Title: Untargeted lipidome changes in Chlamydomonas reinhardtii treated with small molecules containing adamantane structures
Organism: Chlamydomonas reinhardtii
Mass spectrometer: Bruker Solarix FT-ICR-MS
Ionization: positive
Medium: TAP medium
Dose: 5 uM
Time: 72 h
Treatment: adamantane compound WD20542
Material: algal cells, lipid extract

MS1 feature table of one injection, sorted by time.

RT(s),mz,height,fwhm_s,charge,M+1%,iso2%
3311,1940.508,4.5e6,9,-,-,-
3312,1944.719,2.8e6,9,-,-,-
3312,645.872,2.4e6,7,-,-,-
3312,645.953,2.1e6,5,-,-,-
3317,646.310,2.0e6,5,-,-,-
3318,1936.288,5.4e6,5,-,-,-
3321,645.782,2.6e6,6,-,-,-
3322,1927.980,4.1e6,26,-,-,-
3326,1944.728,2.9e6,28,-,-,-
3326,646.228,2.1e6,7,-,-,-
3328,1932.137,5.2e6,26,-,-,-
3328,645.744,2.4e6,7,-,-,-
3331,1940.515,4.6e6,21,-,-,-
3337,645.408,1.9e6,6,-,-,-
3344,645.766,2.6e6,5,-,-,-
3348,1940.539,4.4e6,4,-,-,-
3348,1932.173,5.2e6,7,-,-,-
3348,646.137,1.9e6,3,-,-,-
3353,645.744,2.1e6,3,-,-,-
3354,646.185,2.2e6,3,-,-,-
3356,645.707,3.1e6,9,-,-,-
3356,645.239,2.2e6,4,-,-,-
3360,1944.800,2.9e6,55,-,-,-
3374,645.759,2.5e6,7,-,-,-
3382,1928.073,4.3e6,62,-,-,-
3384,645.618,2.3e6,6,-,-,-
3399,1936.408,5.7e6,60,-,-,-
3402,645.694,3.0e6,3,-,-,-
3403,1923.922,3.0e6,58,-,-,-
3403,645.632,2.5e6,7,-,-,-
3405,1940.602,4.6e6,57,-,-,-
3408,1932.232,5.2e6,60,-,-,-
3412,645.718,2.3e6,9,-,-,-
3417,1923.964,3.0e6,7,-,-,-
3419,646.106,1.9e6,3,-,-,-
3421,645.674,1.9e6,4,-,-,-
3422,1923.914,2.9e6,15,-,-,-
3424,1940.566,4.6e6,13,-,-,-
3425,646.079,2.1e6,5,-,-,-
3425,645.153,2.0e6,5,-,-,-
3426,1932.218,5.2e6,21,-,-,-
3427,1936.391,5.7e6,15,-,-,-
3427,645.616,2.7e6,7,-,-,-
3431,1940.595,4.6e6,21,-,-,-
3437,1944.816,2.8e6,4,-,-,-
3438,645.682,2.7e6,7,-,-,-
3438,646.147,2.1e6,7,-,-,-
3440,645.627,2.6e6,5,-,-,-
3441,1923.927,2.8e6,5,-,-,-
3444,1936.352,5.7e6,9,-,-,-
3445,1940.543,4.4e6,3,-,-,-
3446,1923.893,2.9e6,17,-,-,-
3446,1944.768,2.9e6,16,-,-,-
3448,645.586,2.7e6,6,-,-,-
3448,646.053,2.2e6,4,-,-,-
3451,1932.192,5.1e6,17,-,-,-
3451,1940.567,4.6e6,12,-,-,-
3451,1928.034,4.3e6,17,-,-,-
3455,645.608,3.0e6,9,-,-,-
3455,646.073,2.0e6,9,-,-,-
3457,1936.374,5.6e6,9,-,-,-
3457,645.631,2.6e6,5,-,-,-
3457,646.101,1.9e6,4,-,-,-
3459,645.551,2.9e6,6,-,-,-
3459,646.015,2.4e6,3,-,-,-
3468,1936.312,5.6e6,5,-,-,-
3469,1932.136,5.0e6,5,-,-,-
3469,1927.977,4.3e6,5,-,-,-
3469,1944.718,2.8e6,5,-,-,-
3471,645.321,2.0e6,4,-,-,-
3472,1923.860,2.8e6,5,-,-,-
3473,645.759,2.7e6,3,-,-,-
3473,1928.001,4.2e6,5,-,-,-
3474,1932.158,5.1e6,5,-,-,-
3477,1944.757,2.8e6,6,-,-,-
3479,1928.019,4.0e6,6,-,-,-
3479,645.710,2.5e6,5,-,-,-
3479,646.174,2.1e6,4,-,-,-
3479,1936.351,5.5e6,6,-,-,-
3479,1940.545,4.4e6,6,-,-,-
3481,645.255,1.9e6,6,-,-,-
3487,1940.525,4.5e6,18,-,-,-
3487,645.557,2.3e6,6,-,-,-
3487,646.021,1.9e6,8,-,-,-
3488,645.047,1.9e6,8,-,-,-
3492,645.569,2.8e6,5,-,-,-
3497,645.200,2.0e6,5,-,-,-
3498,1927.999,4.1e6,18,-,-,-
3504,1932.147,5.1e6,10,-,-,-
3507,1936.295,5.7e6,17,-,-,-
3508,645.787,2.6e6,4,-,-,-
3508,645.320,2.0e6,5,-,-,-
3511,1927.960,4.3e6,16,-,-,-
3512,645.930,2.4e6,9,-,-,-
3515,645.868,2.5e6,7,-,-,-
3515,645.400,1.9e6,7,-,-,-
3515,646.331,1.9e6,8,-,-,-
3517,1923.820,3.1e6,16,-,-,-
3517,1944.719,2.9e6,20,-,-,-
3520,1940.538,4.4e6,17,-,-,-
3520,646.207,2.1e6,6,-,-,-
3521,1944.750,2.9e6,17,-,-,-
3526,1923.869,3.0e6,17,-,-,-
3528,1932.167,5.1e6,17,-,-,-
3538,1940.514,4.5e6,25,-,-,-
3539,645.761,2.6e6,6,-,-,-
3542,1927.987,4.2e6,25,-,-,-
3542,645.854,2.1e6,3,-,-,-
3548,645.747,2.9e6,5,-,-,-
3552,1932.145,5.1e6,25,-,-,-
3556,1944.727,2.8e6,25,-,-,-
3558,1936.321,5.7e6,25,-,-,-
3560,1927.968,4.1e6,5,-,-,-
3561,645.835,2.2e6,3,-,-,-
3565,1936.310,5.6e6,10,-,-,-
3566,1932.134,5.1e6,10,-,-,-
3566,1944.720,2.8e6,5,-,-,-
3566,1940.513,4.4e6,5,-,-,-
3572,1940.474,4.5e6,11,-,-,-
3576,1923.809,2.8e6,7,-,-,-
3578,646.466,2.2e6,5,-,-,-
3578,645.996,1.9e6,5,-,-,-
3581,646.527,2.4e6,4,-,-,-
